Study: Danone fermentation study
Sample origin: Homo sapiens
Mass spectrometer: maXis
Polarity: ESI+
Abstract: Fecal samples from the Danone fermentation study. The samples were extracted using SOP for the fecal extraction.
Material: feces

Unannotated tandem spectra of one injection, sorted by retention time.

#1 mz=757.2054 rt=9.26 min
strong (>30%): 117.0929 247.8288 175.1345 99.0799 467.3124 215.1458 447.2882 101.0951 87.0449 554.3693 438.2824 409.2639 679.4602 525.3484 286.8575 505.3411 380.7445 267.1817 554.8750 438.7879 563.3747 389.2502 621.4173 186.1263 371.2358 233.1752 380.2489 496.3388

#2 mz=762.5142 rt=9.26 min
strong (>30%): 762.5180
medium (5-30%): 760.0256 760.5336 233.1753 117.0907 157.1216 496.3259 99.0814 101.0706 206.1417 175.1321 215.1646 760.8829 87.0422 325.2191 306.2129 467.2981 184.0732 756.8602 737.4994 545.3622 679.4510 738.5087 360.2545 621.4229 291.2193 759.5228 402.9468

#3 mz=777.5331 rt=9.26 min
strong (>30%): 777.5365
medium (5-30%): 157.1199 775.0339 775.5562 87.0427 235.1643 774.5641 175.1278
weak (<5%): 81.0332 467.3140 325.2248 698.4573 773.8521 768.0607 177.1220 264.1806 337.1067 502.3645 775.9730 101.0938 117.0900 475.3147 737.4894 273.1814 291.2134 583.3130 731.4570 452.2761

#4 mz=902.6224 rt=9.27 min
strong (>30%): 902.6242
medium (5-30%): 900.6448 900.1454
weak (<5%): 899.6815 175.1335 117.0906 899.6385 899.1523 505.3438 621.4224 899.9667 563.3762 233.1698 87.0423 215.1453 735.4836 99.0802 157.1159 795.5361 900.7272 448.3101 337.2431 587.5495 349.2599 679.4682 899.5042 447.2906 291.2097

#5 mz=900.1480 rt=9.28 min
strong (>30%): 900.1387 897.6564
medium (5-30%): 795.5385 175.1316 99.0816 853.5836 679.4507 117.0911 115.0745 87.0450 563.3754 621.4205 389.2492 447.2935 587.5543 157.1229 892.1248 898.6318 505.3275 429.2811 445.2718 331.2093 641.9504 206.1383 157.1047 503.3332 101.0992 337.1029

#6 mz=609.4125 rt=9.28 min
strong (>30%): 609.4112
medium (5-30%): 117.0907 186.1221 157.1152 273.1863 389.2541 81.0322 351.2181 99.0809 215.1446
weak (<5%): 494.2433 601.7501 607.4292 365.1490 570.7256 545.3756 607.3709 175.1325 525.8612 603.4099 563.4178 186.0726 606.6033

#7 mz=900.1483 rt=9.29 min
strong (>30%): 900.1475
medium (5-30%): 117.0908 795.5361 447.2939 897.6713 737.4927 563.3723 99.0811 175.1361 186.1255 505.3406 898.1551 679.4639 389.2462 815.0429 621.4210 735.4833 897.2776 365.1419 738.5082 157.1215 81.0307 891.6429 796.5567 273.1902 853.5786 233.1707 893.5570

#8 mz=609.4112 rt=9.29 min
strong (>30%): 609.4130
medium (5-30%): 117.0915 233.1734 186.1241 81.0276
weak (<5%): 337.1133 244.1695 447.3082 101.0728 286.8594 267.1793 247.8290 380.2498 360.8540 175.1299 564.1226 505.3305 389.2727 265.8534 283.1881 507.3359 157.1012

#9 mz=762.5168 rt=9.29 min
strong (>30%): 762.5182
medium (5-30%): 157.1204 760.5465 117.0924 760.0298 737.5026 101.0703 389.2463 438.2901 679.4626 175.1313 331.2119 99.0798 525.3473 740.0020 362.2601 115.0747 496.3423 305.8705 261.1132 101.0950 612.9081 177.1209 87.0437 759.6261 487.3367 302.2164 621.4237

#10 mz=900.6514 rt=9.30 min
strong (>30%): 900.6523
medium (5-30%): 505.3319 117.0920 795.5521 737.5148 175.1348 99.0799 898.1719 898.6782 621.4199 563.3714 679.4614 897.6774 389.2500 447.2913 115.0713 215.1473 622.4215 854.5953 87.0441 81.0333 853.5942 233.1756 186.1259 255.1586 101.0969 738.5143 677.4429

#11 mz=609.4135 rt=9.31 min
strong (>30%): 609.4147
medium (5-30%): 186.1213 117.0900 447.2921 563.3900
weak (<5%): 267.1768 409.2747 81.0332 380.2174 101.0967 233.1724 247.1616 175.1334 115.0751 137.1076 247.8201 157.1228 389.2476 505.3334 215.1402 99.0736 248.1660 310.3112

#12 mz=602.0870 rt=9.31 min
strong (>30%): 81.0322 117.0906 247.8246 215.1452 175.1304 115.0761 505.3350 228.8181 319.1966 409.2727 389.2516 313.2077 380.2414 302.2064 186.1212 496.3333
medium (5-30%): 87.0467 273.1855 445.2787 447.2830 227.8140 600.0752 331.2244 244.1615 247.1568 438.2972 563.3572 248.1688

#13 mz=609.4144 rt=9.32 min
strong (>30%): 609.4157
medium (5-30%): 247.8250 81.0311 215.1496
weak (<5%): 273.1899 331.2303 390.2651 117.0899 186.1205 563.3771 157.0981 267.1764 447.2975 233.1744 409.7596 438.2865 291.2194 351.2291 602.4265 175.1348 554.8829 438.7859 389.2603 173.1176

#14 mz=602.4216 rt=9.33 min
strong (>30%): 117.0907 438.2869 409.2646 302.2052 496.3318 563.3805 505.3381 409.7737 273.1829 380.2482
medium (5-30%): 244.1667 331.2092 186.1230 81.0309 467.3135 267.1762 389.2547 157.1117 175.1306 371.2402 115.0726 351.2203 313.1931 215.1500 487.3291 523.3762 447.2929 331.7258

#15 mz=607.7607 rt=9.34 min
strong (>30%): 117.0910 505.3354 233.1722 389.2554 244.1601 215.1454 247.8292 447.2945 186.1251 409.2667 273.1873 563.3814 604.4128 503.3218 305.8785 506.3267 607.7661 255.1578 87.0432 306.2032 371.2427
medium (5-30%): 342.2198 351.2260 605.4146 496.3319 438.2860 157.1196 380.2483

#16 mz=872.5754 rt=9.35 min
strong (>30%): 872.5790 870.6049
medium (5-30%): 870.0979 87.0435 850.0744 533.2515
weak (<5%): 593.2737 849.5756 850.5872 200.1197 117.0898 203.1272 594.2834 229.1407 81.0304 175.1327 592.2598 145.0856 820.5654 101.0987 235.1613 157.1210 115.0774 258.1682 869.1307 207.1191 255.1550 165.1113

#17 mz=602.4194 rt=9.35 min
strong (>30%): 447.2922 409.2666 247.8267 438.2874 81.0318 389.2549 380.2444 108.0855 496.3246 273.1888 99.0818 175.1352 302.2079 233.1729 117.0905 563.3797 244.1686 228.8183 87.0451 186.1240 505.3401 599.7310 115.0752 448.2962 157.1260 365.1340 564.3756 600.0665

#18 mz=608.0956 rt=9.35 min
strong (>30%): 247.8330 186.1256 563.3712 331.2094 305.8700 87.0437 117.0907 157.1059 267.1760 447.2952 505.3388 325.2219 605.3828 215.1405 389.2599 81.0318 286.8571 175.1333 380.2461 233.1766 291.2176 99.0781 467.3011 313.1903 525.3580 605.4543 157.1279 438.7850

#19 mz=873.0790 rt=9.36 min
strong (>30%): 873.0802 870.1019
medium (5-30%): 870.6014 871.1069 87.0431 849.5723 850.0737 117.0906 593.2778
weak (<5%): 101.0959 203.1300 258.1610 115.0733 850.5798 871.4927 475.2878 533.2529 594.2834 820.5637 215.1436 229.1431 233.1752 534.2588 157.1228 207.1199 287.1849 871.0043 235.1583

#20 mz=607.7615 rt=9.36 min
strong (>30%): 175.1335 117.0923 247.8284 505.3332 447.2919 99.0793 244.1578 467.3212 604.4100 563.3768 325.2166 605.4017 186.1234 306.2103 286.8586 389.2481 228.8141 496.3363 305.8755 233.1781 215.1444 287.1867 445.2745 267.1787
medium (5-30%): 273.1875 603.4101 248.1641 157.1055

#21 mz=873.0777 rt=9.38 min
strong (>30%): 873.0792 870.0993 870.6030
medium (5-30%): 871.1057 87.0445 593.2789 849.5724 850.0739 850.5749 200.1209
weak (<5%): 533.2571 287.1820 229.1417 258.1595 203.1289 261.1706 175.1327 99.0803 207.1238 117.0891 157.1214 594.2729 820.5558 316.2010 204.1316 417.2489 337.1041 233.1716

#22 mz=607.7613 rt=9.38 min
strong (>30%): 563.3824 215.1437 186.1264 117.0906 81.0317 389.2567 438.2919 267.1756 505.3359 87.0451 233.1740 447.2909 247.8292 467.3117 496.3244 325.2214 467.8101 605.4363 496.8423 99.0805 305.8766 409.7701 409.2597 383.2555 157.1204 604.4143 244.1633 286.8570

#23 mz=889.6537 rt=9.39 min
strong (>30%): 117.0904 888.1021 887.5976 273.1882 215.1444 175.1330 244.1673 302.2086 679.4570 447.2954 795.5424 505.3335 233.1757 389.2541 621.4228 563.3733 101.0959 157.1214 115.0749 737.5063 99.0801 331.2269 186.1233 853.5797
medium (5-30%): 159.1387 313.1987 738.5098 680.4639

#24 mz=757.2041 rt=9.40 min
strong (>30%): 467.3119 99.0790 117.0910 447.2907 621.4105 305.8723 438.2882 273.1874 554.3745 496.3246 679.4612 389.2524 267.1805 409.2666 81.0306 175.1320 525.3578 101.0959 505.3416 286.8624 737.5023 233.1734 215.1473 754.5158 496.8389 612.4200 247.8314 641.4294

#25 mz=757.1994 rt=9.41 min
strong (>30%): 175.1318 117.0908 438.2863 679.4609 389.2550 496.3318 737.5029 409.2674 99.0789 563.3751 447.2910 81.0309 157.1200 313.1979 505.3338 467.8063 525.3509 233.1753 438.7904 554.3739 101.0958 467.3108 583.3886 244.1645 267.1784 409.7740 612.4272
medium (5-30%): 429.2776

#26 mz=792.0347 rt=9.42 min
strong (>30%): 792.0317
medium (5-30%): 789.0556 789.5552 790.0641 157.1212 233.1756 206.1395 99.0800 227.2038 768.5135 701.4912 788.5474 765.4814 215.1592 621.4282 175.1373 117.0902 313.2017 769.0473 452.7264 465.3121 562.3794 337.1018 756.5701 764.1614 295.2001 689.4447 789.9861

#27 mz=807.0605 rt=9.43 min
strong (>30%): 807.0581
medium (5-30%): 805.5220 804.5836 803.6080 804.0812 805.0800 87.0466 802.5964 264.1829 99.0824 322.2251 803.8945 804.6378 365.1350 117.0909 768.5286 799.1675
weak (<5%): 307.1487 337.1028 517.3110 708.8667 351.2253 215.1444 339.3074 420.9442 517.7828 754.1796 706.4587

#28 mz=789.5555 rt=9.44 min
strong (>30%): 785.5203 786.5361 786.0142 789.5667 117.0925 87.0453 787.5351 787.0360 787.5792 371.2409 769.0338 99.0793 157.1205 787.0853 768.5320 786.0600 787.6294
medium (5-30%): 235.1617 785.6069 740.0111 787.4576 747.4891 785.9531 787.2133 446.2338 769.5184 175.1329 750.8292

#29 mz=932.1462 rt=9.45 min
strong (>30%): 932.1522
medium (5-30%): 929.1764 930.6422 929.6668 930.1826
weak (<5%): 186.1188 921.1548 302.2098 117.0910 921.6596 873.1976 903.6301 928.1429 854.5828 880.6271 765.5605 895.6290 587.5564 921.5741 679.4672 331.2307 563.3901 729.4935 429.2698 389.2602 659.4748 737.5148 928.7706

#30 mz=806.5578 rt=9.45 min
strong (>30%): 806.5567
medium (5-30%): 804.0812 804.5767 233.1763 803.6202 802.6104 117.0893 175.1279 785.5191
weak (<5%): 87.0436 157.1232 258.1680 367.1555 208.1364 643.1369 429.2849 158.1264 469.2096 224.1673 273.1927 665.4109 157.0931 337.1021 679.4687 274.0235 603.4178 802.8903 186.1265

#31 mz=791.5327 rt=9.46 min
strong (>30%): 791.5316 789.5610
medium (5-30%): 789.0463 157.1222 787.5507 117.0938 206.1424 769.5311 769.0249 788.0627 313.1936 175.1305 788.7977 273.1801 99.0778 445.2266 293.7068 768.5269
weak (<5%): 365.1285 227.1937 371.2468 464.3675 747.4730 173.0575 322.7191 369.2426 789.6467 115.0740

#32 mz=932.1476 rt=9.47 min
strong (>30%): 932.1484
medium (5-30%): 930.6304 929.6682 929.1613 930.1727 175.1339
weak (<5%): 117.0887 447.2924 930.0999 563.3785 679.4642 737.5112 928.6840 186.1257 880.6431 244.1693 399.3459 795.5556 880.9611 928.1870 115.0804 233.1810 561.3537 912.6476 619.4012 844.5565 431.3329 389.2560

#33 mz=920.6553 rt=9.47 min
strong (>30%): 117.0897 917.1221 916.6251 789.9896 215.1437 273.1901 175.1294 302.2106 115.0751 677.9850 233.1736 99.0813 917.6321 360.2595
medium (5-30%): 244.1677 157.1151 916.1038 505.3336 337.1069 389.2532 565.9644 447.2956 206.1454 331.7241 506.3479 678.9930 795.5644 918.1166

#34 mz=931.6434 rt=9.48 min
strong (>30%): 931.6429
medium (5-30%): 929.6677 929.1675
weak (<5%): 928.1664 928.6584 679.4589 175.1293 621.4207 853.5863 737.5007 929.2384 563.3781 795.5527 680.4543 930.0953 854.5952 387.2356 447.3256 233.1762 447.3091 911.6310 562.3204 738.4992 302.7116 678.4375 929.4815 282.1975 844.0576

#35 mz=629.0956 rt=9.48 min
strong (>30%): 629.0947
medium (5-30%): 175.1364 505.3360
weak (<5%): 215.1441 267.1779 305.8677 626.4485 627.4937 496.8225 627.4062 117.0880 244.1584 389.2570 621.4305 324.8771 247.8353 273.1906 380.2351 409.2629 604.5933 622.4194 331.1970 438.3054 337.1107 255.1554 81.0317 302.7137 487.3365

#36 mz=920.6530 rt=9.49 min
strong (>30%): 117.0905 175.1316 917.6314 917.1117 233.1772 99.0794 916.6199 302.2108 677.9771 679.4650
medium (5-30%): 115.0746 186.1207 621.4202 101.0951 215.1437 235.1636 244.1649 273.1809 795.5436 337.1038 789.9940 418.2963 918.1239 476.3484 505.3352 176.1377 563.3712 87.0461

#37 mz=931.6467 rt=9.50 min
strong (>30%): 931.6458
medium (5-30%): 929.6688 929.1668
weak (<5%): 737.5042 563.3793 447.2941 117.0899 928.1649 621.4255 928.6626 795.5428 679.4591 505.3329 680.4629 99.0820 854.6015 735.4835 796.5392 371.2370 564.3864 291.2214 429.2833 622.4219 853.5770 175.1317 929.8187 157.1223 337.1085

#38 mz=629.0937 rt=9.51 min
strong (>30%): 629.0970
medium (5-30%): 117.0916 305.8724 247.8340 81.0319
weak (<5%): 244.1674 215.1417 228.8197 99.0794 186.1234 389.2524 248.1613 331.2293 175.1321 273.1958 621.4247 627.4527 447.2927 233.1745 190.9023 267.1793 306.2060 255.1561 291.2145 157.1214 627.1106 157.1035

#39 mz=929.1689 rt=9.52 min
strong (>30%): 929.1702 679.4610
medium (5-30%): 621.4138 563.3748 505.3327 927.1943 447.2956 926.6874 911.6399 737.5034 81.0312 853.5826 795.5437 313.1963 389.2439 738.5053 735.4781 117.0899 99.0805 503.3219 233.1720 622.4298 445.2715 175.1289 157.1214 331.2295 921.6515 87.0460

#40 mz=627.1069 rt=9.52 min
strong (>30%): 447.2945 438.2878 117.0896 305.8719 505.3333 175.1319 563.3768 186.1216 389.2498 233.1772 467.3089 81.0313 267.1732 621.4293 215.1485 99.0812 247.1519 625.4902 244.1614 345.2389 351.2155 371.2452 496.3283
medium (5-30%): 525.3412

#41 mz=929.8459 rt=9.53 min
strong (>30%): 929.8486
medium (5-30%): 737.6390 447.3779 563.4805 117.1115 621.5319 853.7552 928.3362 389.3267 927.8624 622.5362 926.8667 679.5931 795.7014 99.0990 157.1534 233.2161 505.4225 564.4890 87.0600 506.4342 796.6988 911.8044 927.3672 854.7568 920.8162 909.7817
weak (<5%): 175.1655

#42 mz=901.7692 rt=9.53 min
strong (>30%): 901.7706
medium (5-30%): 899.7910 899.2963 87.0610 878.7607 879.2668
weak (<5%): 203.1645 417.3246 849.7419 591.4766 879.7679 117.1123 341.2671 900.1274 200.1606 855.7870 899.1044 115.0988 899.4427 737.6350 738.6525 649.5303 884.4352 534.4830 827.2322 880.7834 175.1638 475.3577

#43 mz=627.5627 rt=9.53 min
strong (>30%): 117.1136 244.2104 247.8779 389.3217 447.3753 505.4331 267.2260 563.4836
medium (5-30%): 175.1649 625.6266 467.4003 81.0456 621.5335 331.2758 186.1600 248.2181 215.1883 233.2219 627.5632 273.2377 325.2797 380.3146 101.1156 157.1559 371.3127 467.9066 87.0603

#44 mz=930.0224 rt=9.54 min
strong (>30%): 930.0235
medium (5-30%): 679.7190 505.5273 737.7789 447.4642 563.5913 795.8461 621.6563 117.1345 564.5997 175.1986 389.3978 680.7227 853.9096 912.9807 911.9755 99.1175 738.7831 927.5465 87.0760 622.6487 291.3254 233.2645 928.0347 115.1202 81.0614 313.3187 796.8452

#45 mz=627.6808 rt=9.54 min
strong (>30%): 409.4210 447.4601 117.1363 621.6565 505.5296 81.0617 99.1173 267.2794 175.1966 325.6812 273.2907 563.5936 186.1946 157.1621 627.6801 244.2590 564.5950 247.9261 305.9899 625.7386 215.2262
medium (5-30%): 506.5373 157.1834 115.1186 438.4532 313.3148 438.9521 364.0522

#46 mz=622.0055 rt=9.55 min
strong (>30%): 619.6041 267.2793 117.1355 618.9809 619.3185 447.4677 247.9229 81.0609 273.2896 409.4229 215.2265 496.5201 389.3989 467.4825 505.5285 619.6542 175.1969 186.1933 157.1803 438.4601 248.2571
medium (5-30%): 438.9602 351.8615 563.5906 305.9867 445.4413 516.5410 437.4423

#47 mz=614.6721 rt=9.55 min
strong (>30%): 117.1369 175.1992 233.2649 108.1263 137.1572 215.2321 447.4652 612.1215
medium (5-30%): 611.6260 389.4013 81.0627 166.1877 157.1834 195.2259 115.1195 99.1162 505.5297 224.2592 613.1395 87.0759 427.4568 448.4591 365.2794 573.5783 195.8768 456.4762 186.1913 611.7048

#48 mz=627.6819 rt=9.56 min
strong (>30%): 267.2833 505.5270 186.1942 305.9862 563.5839 409.4205 247.9250 81.0628 447.4656 325.3412 273.2908 117.1349 244.2590 625.7386 99.1169 621.6541 389.3970 248.2585 175.1978 233.2598 438.4541 409.9281 157.1810 157.1636 228.9039 215.2267 313.3189 506.5310

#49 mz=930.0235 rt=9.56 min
strong (>30%): 930.0237
medium (5-30%): 737.7809 679.7181 621.6490 795.8438 505.5246 563.5927 447.4625 117.1358 175.1994 853.9113 927.0439 738.7871 389.3989 99.1170 796.8531 928.0433 233.2641 680.7206 87.0772 622.6613 564.5926 911.9691 927.5455
weak (<5%): 681.7216 506.5335 545.5660 793.8239

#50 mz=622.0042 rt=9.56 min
strong (>30%): 619.6005 81.0619 247.9241 619.6506 409.4192 244.2586 618.9850 117.1361 438.4561 563.5969 273.2912 267.2834 505.5257 175.1993 619.3152 99.1177 371.3721 305.9899 233.2631 389.4000 447.4683 467.4855 206.2180 331.3585 157.1632 302.3182 351.3611 487.5083

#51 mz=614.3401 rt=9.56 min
strong (>30%): 117.1352 108.1269 137.1581 175.1984 115.1199 195.8776 215.2275 447.4671 99.1178 233.2682 505.5316
medium (5-30%): 157.1814 101.1324 273.7899 186.1946 612.1149 81.0606 273.2925 612.6369 302.3202 302.8256 234.2652 611.6270 503.5096 166.1918 612.1550 331.3372 87.0777
